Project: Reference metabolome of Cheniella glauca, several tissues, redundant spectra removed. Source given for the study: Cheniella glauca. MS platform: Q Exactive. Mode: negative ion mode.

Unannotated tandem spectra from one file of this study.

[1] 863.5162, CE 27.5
277.217 100
289.181 58
253.092 9
278.220 8
235.081 7
101.023 6
307.191 6
255.233 5
290.183 4

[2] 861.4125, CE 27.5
801.390 100
783.379 67
71.012 59
171.102 47
233.152 38
89.023 38
211.134 33
101.023 28
87.008 25
403.250 24
125.023 24
96.959 24
113.023 22
249.149 20
397.135 19
70.935 18
802.390 16
421.260 15

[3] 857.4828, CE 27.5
293.212 100
309.207 96
821.505 60
116.927 33
545.296 32
291.197 27
253.092 23
197.118 22
857.480 21
277.217 13
822.503 12
71.012 11
101.023 10
278.220 10
209.117 9
235.082 7
294.216 7
398.138 7

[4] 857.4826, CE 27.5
307.191 100
277.217 76
543.281 60
803.492 51
325.200 41
209.118 39
857.485 37
171.102 23
89.023 16
197.118 14
525.270 13
229.228 9
497.226 8
561.302 8
247.054 8
61.987 8
66.941 8
73.074 8

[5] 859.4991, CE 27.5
277.217 100
327.218 91
859.492 43
253.093 32
235.081 31
309.207 29
545.295 17
116.928 15
255.233 14
211.133 14
171.102 13
397.134 12
563.302 12
71.013 11
101.023 11
823.525 10
229.145 10
278.222 8

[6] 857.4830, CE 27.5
199.133 100
277.217 58
116.927 49
397.134 46
293.213 27
309.208 27
89.023 22
71.012 21
857.483 19
101.023 14
291.197 14
253.092 14
415.145 12
96.959 10
181.123 9
197.117 9
113.023 8
235.081 7

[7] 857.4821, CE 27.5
277.217 100
307.191 41
803.494 28
857.483 26
325.202 20
209.118 16
804.497 13
253.092 12
235.082 12
278.219 11
289.181 10
821.512 10
543.281 9
116.928 8
525.269 8
88.987 7
197.117 7
71.012 7

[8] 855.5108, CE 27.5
327.217 100
309.207 92
253.092 36
171.102 31
197.118 30
291.196 30
211.133 20
229.144 10
235.082 10
96.959 10
85.028 9
310.211 8
71.012 8
328.221 7
101.023 7
563.307 6
111.080 6
89.023 5

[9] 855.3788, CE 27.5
209.118 100
211.133 98
397.135 68
227.128 30
855.379 24
71.012 17
609.276 14
379.125 14
101.023 14
89.023 12
415.146 12
591.267 9
179.055 9
113.023 8
801.397 7
171.102 6
607.261 6
96.959 6

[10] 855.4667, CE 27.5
96.959 100
98.955 33
855.472 18
293.212 18
307.191 17
291.196 17
277.218 15
78.958 14
289.181 13
197.118 12
253.093 11
397.134 11
99.008 11
98.963 9
71.012 9
115.920 8
309.209 7
687.005 6

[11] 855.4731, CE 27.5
197.118 100
277.217 52
397.135 38
71.012 18
89.023 13
101.023 13
415.145 8
113.023 8
379.124 8
125.023 7
169.122 5
235.082 5
198.121 5
85.028 5
87.008 4

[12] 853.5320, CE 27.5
341.233 100
293.212 85
253.092 33
225.149 16
193.123 12
171.102 11
97.065 10
195.138 8
309.207 8
342.236 8
617.442 7
243.159 7
291.196 7
197.117 7
96.959 7
71.012 6
294.215 6
289.181 6

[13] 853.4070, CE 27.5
821.381 100
169.123 81
209.118 62
71.013 41
211.134 17
89.023 16
853.402 16
101.023 16
96.959 16
822.382 16
213.112 13
151.112 13
171.102 10
397.135 9
265.075 9
113.024 8
85.028 7
207.102 7

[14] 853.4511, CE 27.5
305.176 100
293.212 99
96.959 97
277.217 93
116.927 73
78.958 59
291.198 58
253.093 54
853.463 52
309.206 44
71.012 34
287.165 32
289.180 30
195.139 27
177.091 25
235.082 25
195.102 23
153.055 23

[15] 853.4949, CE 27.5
96.959 100
293.212 85
341.233 66
309.207 60
289.181 59
197.118 53
291.197 47
307.191 46
253.093 45
209.118 23
245.191 16
171.102 15
185.117 13
71.013 13
125.096 11
97.065 11
225.149 11
101.023 11

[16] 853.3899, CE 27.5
96.959 100

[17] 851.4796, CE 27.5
309.207 100
197.118 86
96.959 67
305.176 59
291.196 44
247.134 33
253.092 27
71.012 25
851.481 24
59.013 23
195.138 22
211.134 20
98.955 19
209.118 17
235.133 16
287.166 15
265.145 15
85.028 15

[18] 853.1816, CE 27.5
405.082 100
107.049 46
165.055 27
93.033 26
72.992 25
315.087 15
257.081 11
193.050 11
135.044 10
406.085 8
149.060 7
417.081 5
68.997 4

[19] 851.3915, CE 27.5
209.118 100
71.012 65
225.113 34
397.135 31
171.102 30
201.113 23
59.012 21
207.102 16
89.023 15
101.023 15
227.128 13
163.112 10
415.145 10
113.023 9
83.049 8
125.023 7
851.392 7
73.028 6

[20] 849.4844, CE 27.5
849.485 100
255.233 44
169.123 40
59.012 16
71.012 14
151.112 12
101.023 11
89.023 10
97.064 6
213.112 5
256.236 4
113.023 4
397.135 4
85.028 3
125.023 3
73.028 2
99.007 2
69.033 2

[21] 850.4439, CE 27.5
61.987 100

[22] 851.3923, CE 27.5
209.118 100
71.013 60
225.113 37
397.135 32
171.102 30
59.013 26
201.112 20
207.102 19
89.023 18
101.023 18
227.128 17
851.390 13
125.023 11
163.112 11
113.023 10
415.146 9
87.007 8
85.028 8

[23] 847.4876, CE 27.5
847.487 100
80.964 82
94.980 20
79.956 17
225.007 16
164.985 14
71.012 8
134.974 8
78.985 6
148.991 6
152.985 5
125.023 4

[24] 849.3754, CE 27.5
849.375 100
209.118 68
197.118 60
71.013 21
59.012 18
101.023 13
89.023 11
175.024 10
87.008 7
125.024 7
83.049 6
115.002 6
171.102 6
179.107 6
227.128 6
113.023 6
75.007 5
69.033 5

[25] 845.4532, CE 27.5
209.118 100
61.987 43
289.181 27
307.191 27
88.987 13
227.128 12
59.013 10
253.093 10
75.008 9
71.013 7
83.049 7
89.023 7
163.112 6
78.958 6
210.121 6
171.102 6
211.133 5
101.023 4

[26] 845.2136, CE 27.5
367.103 100
72.992 22
229.086 15
175.076 11
205.086 9
233.082 8
277.107 8
273.076 6
368.108 6
187.076 6
219.102 6
103.002 5
203.070 5
217.086 5
176.046 4
163.075 4
349.093 4
259.097 4

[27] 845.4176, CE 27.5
785.396 100
59.012 34
293.212 34
88.987 32
71.013 27
171.102 26
89.023 22
405.264 21
397.134 20
101.023 15
61.987 15
786.400 15
209.118 13
387.253 11
87.008 10
113.023 10
125.023 8
85.028 7

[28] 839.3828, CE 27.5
211.133 100
839.386 30
397.135 24
96.959 17
82.953 17
609.272 16
591.267 15
61.987 12
59.012 10
209.118 10
71.013 9
101.023 8
379.124 8
89.023 6
183.139 6
125.024 6
113.023 5
309.207 5

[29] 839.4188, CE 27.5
209.118 100
307.191 41
839.415 41
753.408 25
211.133 22
227.128 22
543.280 20
325.202 20
735.395 14
116.927 13
96.959 12
171.102 12
61.987 12
771.417 11
71.012 11
253.093 9
445.208 8
101.023 7

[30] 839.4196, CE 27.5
209.118 100
96.959 31
309.207 30
225.113 30
289.180 23
253.093 21
71.012 21
207.102 20
307.191 20
227.129 18
771.419 16
82.953 14
197.117 14
181.123 13
61.987 13
211.133 12
291.196 12
59.012 11

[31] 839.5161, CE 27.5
293.212 100
327.218 75
253.093 33
211.133 16
171.102 12
229.144 12
195.138 8
235.082 8
309.207 7
71.012 7
59.012 7
294.215 6
101.023 6
223.133 6
85.028 5
275.202 5
291.197 5
563.308 5

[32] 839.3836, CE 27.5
211.133 100
116.927 56
839.386 28
785.398 23
591.264 22
397.135 21
61.987 16
59.012 15
609.276 15
803.410 14
96.959 13
209.117 11
71.012 10
183.138 8
379.125 8
113.023 7
786.404 7
89.023 7

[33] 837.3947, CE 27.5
96.959 100

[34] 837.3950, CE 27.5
96.959 100

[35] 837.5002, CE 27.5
293.212 100
291.197 45
289.181 42
96.959 39
307.191 33
309.207 30
253.092 26
197.118 22
209.118 18
71.012 14
195.138 13
59.013 12
245.191 10
294.216 9
201.112 9
275.202 9
111.080 8
223.134 8

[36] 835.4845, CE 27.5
197.118 100
309.207 97
307.191 73
209.118 35
291.196 31
253.092 28
289.181 25
263.201 22
111.080 20
227.128 17
71.012 16
211.133 15
543.281 13
165.127 13
445.208 12
245.191 12
59.013 11
151.112 11

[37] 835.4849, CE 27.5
289.181 100
309.207 50
197.118 33
253.092 18
291.196 14
82.953 8
109.065 8
111.080 8
290.184 7
307.191 6
211.133 6
59.012 6
71.013 6
101.023 5
245.190 4

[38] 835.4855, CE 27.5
289.181 100
309.207 62
197.118 28
291.197 25
253.093 17
82.953 10
61.987 8
109.065 8
290.185 8
211.133 7
71.013 7
111.080 6
307.192 6
59.013 5
101.023 5
310.210 4
245.191 4

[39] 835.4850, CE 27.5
309.207 100
307.191 88
289.181 88
197.118 82
253.093 35
291.197 31
209.118 24
245.191 17
111.080 16
59.013 13
211.133 13
263.201 13
71.012 11
101.023 9
191.143 8
89.023 8
290.184 8
310.211 8

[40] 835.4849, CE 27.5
309.207 100
307.191 65
197.118 48
289.181 43
291.197 41
835.486 40
209.118 28
71.012 23
253.093 22
263.201 17
59.012 16
113.023 15
211.133 14
85.028 14
111.080 12
245.191 12
101.023 11
75.007 10

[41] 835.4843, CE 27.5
289.181 100
197.118 99
309.207 99
307.191 96
291.197 38
253.092 38
209.118 24
245.190 20
111.080 19
211.133 17
59.012 16
71.012 14
191.143 11
101.023 11
263.202 10
89.023 9
185.118 9
163.112 9

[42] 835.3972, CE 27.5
209.118 100
397.135 19
227.128 17
59.013 10
71.013 8
89.023 7
101.023 6
415.146 6
83.049 6
163.112 5
210.121 5

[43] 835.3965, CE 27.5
209.118 100
397.135 20
227.128 16
59.012 10
71.012 9
89.023 8
101.023 6
415.145 6
83.049 6
210.121 5

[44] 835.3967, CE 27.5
183.138 100
835.396 86
71.012 59
59.012 31
209.117 21
211.133 18
101.023 17
89.023 15
227.128 14
165.127 14
397.134 12
113.023 9
85.028 7
225.113 7
171.101 6
61.987 6
87.008 6
125.023 5

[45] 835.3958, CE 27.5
71.013 100
61.987 70
211.133 63
209.118 62
227.128 40
59.013 30
397.135 29
207.102 26
225.113 22
101.023 21
89.023 21
835.395 18
199.133 15
171.102 14
817.387 13
415.145 12
201.113 11
113.023 10

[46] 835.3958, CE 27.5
71.013 100
61.987 70
211.133 63
209.118 62
227.128 40
59.013 30
397.135 29
207.102 26
225.113 22
101.023 21
89.023 21
835.395 18
199.133 15
171.102 14
817.387 13
415.145 12
201.113 11
113.023 10

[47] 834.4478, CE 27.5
61.987 100

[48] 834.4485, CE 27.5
61.987 100

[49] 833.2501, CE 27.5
367.103 100
72.992 15
229.087 9
175.075 6
277.108 6
233.081 6
368.107 5
205.087 5
187.076 5
103.003 4
273.077 4

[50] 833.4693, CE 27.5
289.181 100
307.191 28
245.191 9
253.093 9
209.118 8
290.184 8
109.065 7
59.012 6
71.013 6
185.118 4

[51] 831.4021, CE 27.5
209.118 100
223.133 69
397.135 37
59.012 21
71.012 16
227.128 15
89.023 15
101.023 13
415.145 10
195.138 8
113.023 6
83.049 6
205.123 6
125.023 6
621.276 5
163.112 5
179.055 5
379.124 4

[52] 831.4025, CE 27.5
831.400 100
183.138 71
223.133 40
59.012 35
71.013 27
101.023 19
89.023 18
397.135 17
61.987 15
209.118 15
195.138 10
227.128 10
211.134 9
165.128 9
125.023 8
113.023 7
205.122 7
85.028 7

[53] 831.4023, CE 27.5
209.118 100
223.133 56
397.135 32
59.013 17
71.013 15
227.128 13
89.023 12
101.023 11
415.145 9
195.138 7
83.049 6
113.023 6
205.123 5
125.023 5
163.112 5
379.124 5

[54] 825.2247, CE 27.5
169.013 100
125.023 99
825.223 96
673.213 32
123.008 29
313.056 27
481.150 26
107.013 19
493.149 13
151.003 10
168.005 9
139.002 9
140.011 9
183.029 7
478.126 7
71.012 6
315.125 6
511.156 5

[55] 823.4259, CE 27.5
209.118 100
341.233 65
823.425 30
227.128 25
253.092 20
305.176 11
171.101 11
71.013 9
207.102 9
235.081 8
307.192 8
445.208 7
225.113 7
96.959 7
577.324 7
101.023 7
116.927 6
342.236 6

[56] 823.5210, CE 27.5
277.217 100
327.217 85
253.092 30
309.207 18
235.082 16
171.102 15
211.133 15
229.144 11
59.012 9
71.012 8
96.959 8
101.023 8
291.196 7
85.028 7
278.220 7
89.023 6
328.220 5
113.023 5

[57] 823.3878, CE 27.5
209.118 100
82.953 77
96.959 65
71.012 36
227.128 23
207.102 21
225.112 19
59.012 18
199.097 16
171.102 15
253.091 14
61.987 12
823.389 11
210.121 9
201.113 9
461.203 8
83.024 8
211.133 7

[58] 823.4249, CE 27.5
209.118 100
309.207 61
823.424 33
227.128 25
253.093 18
291.196 17
197.117 13
71.012 12
116.928 10
96.959 9
211.133 9
210.121 8
485.737 7
59.012 7
307.193 7
777.123 6
737.405 6
61.987 6

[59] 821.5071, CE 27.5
291.196 100
293.212 96
185.118 72
96.959 53
255.233 51
253.092 33
397.134 30
277.217 30
71.012 25
309.207 24
59.012 22
101.023 22
295.227 22
325.202 17
209.118 16
195.139 16
89.023 14
289.181 12

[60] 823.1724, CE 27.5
375.072 100
107.049 50
165.055 30
72.992 25
93.033 24
285.077 18
227.071 11
193.050 11
135.044 10
376.076 8
149.060 8
299.055 5

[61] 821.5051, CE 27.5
293.212 100
309.207 97
291.197 34
96.959 30
253.092 20
545.296 15
294.216 11
195.138 10
310.210 8
821.504 7
223.133 7
59.012 7
71.012 6
101.023 5
275.201 5
235.082 4

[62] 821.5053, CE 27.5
293.212 100
309.207 51
197.118 37
253.092 28
291.196 13
294.216 9
111.080 8
195.138 8
211.133 6
275.201 6
59.012 6
223.133 6
71.013 5
101.023 4

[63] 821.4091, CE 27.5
61.987 100
209.117 58
233.115 33
211.134 33
293.212 24
821.408 23
82.953 19
80.964 17
227.128 17
80.916 15
307.190 14
59.012 14
309.206 12
253.092 12
125.023 10
96.959 10
197.117 9
97.065 8

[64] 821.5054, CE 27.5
293.212 100
211.133 84
291.197 66
171.102 24
61.987 21
253.093 20
96.959 13
275.202 10
59.013 10
195.138 8
223.133 8
292.200 7
294.215 7
309.206 6
527.286 6
71.013 5
101.023 5
125.096 5

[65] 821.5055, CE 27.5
293.212 100
309.207 70
291.196 32
253.092 26
197.118 11
195.138 10
275.201 8
294.215 7
171.102 6
223.133 6
71.012 6
59.012 6
310.211 5
101.023 4

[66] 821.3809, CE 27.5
821.381 100
169.123 82
209.118 68
96.959 48
211.133 34
71.012 30
114.933 28
59.012 26
101.023 21
89.023 20
213.113 14
397.133 13
151.112 13
210.121 13
125.023 11
74.023 9
227.128 9
212.136 8

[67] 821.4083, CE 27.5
61.987 100
209.118 51
821.406 29
211.134 20
289.181 19
307.191 19
227.129 16
253.093 13
71.013 12
59.013 12
101.023 7
80.964 7
305.175 6
293.211 6
223.135 5
78.958 5
96.959 5
735.397 5

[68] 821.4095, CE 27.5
61.987 100
821.401 39
209.118 37
289.181 24
96.959 20
80.964 19
211.134 19
71.012 9
227.128 9
59.012 8
125.023 7
171.102 7
79.956 5
116.927 5
212.137 5
78.958 4
94.979 4
185.118 4

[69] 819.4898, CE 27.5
819.490 100
277.217 58
293.212 33
113.023 23
71.012 22
85.028 21
75.007 17
305.175 17
59.012 13
99.007 12
287.164 9
195.139 9
291.196 9
253.093 7
801.474 7
87.007 6
223.133 6
309.206 6

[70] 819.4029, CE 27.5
819.401 100
211.133 93
96.959 79
183.138 69
209.118 55
71.012 35
59.012 30
89.023 25
101.023 21
397.135 20
341.233 17
227.128 15
165.128 11
113.023 10
125.023 9
85.028 8
87.008 7
235.081 7

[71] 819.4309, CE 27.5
61.987 100
209.118 26
211.133 18
71.013 18
80.964 16
79.956 15
96.959 14
78.958 11
223.133 11
341.233 10
59.012 9
397.135 7
101.023 7
171.102 7
291.196 6
253.093 6
225.007 5
207.101 4

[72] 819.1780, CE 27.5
165.055 100
163.039 96
401.144 72
119.049 66
125.023 63
169.013 22
161.023 19
93.033 18
447.095 14
193.050 14
149.060 13
209.045 12
166.058 12
57.033 12
237.040 11
417.085 10
71.013 10
96.959 10

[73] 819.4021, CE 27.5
209.118 100
211.133 91
397.135 41
59.013 20
71.013 18
227.128 17
89.023 15
101.023 13
415.146 10
113.023 7
379.125 6
183.138 6
125.023 6
83.049 5
210.121 5
212.137 5
163.112 5
235.082 4

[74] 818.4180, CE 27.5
61.987 100
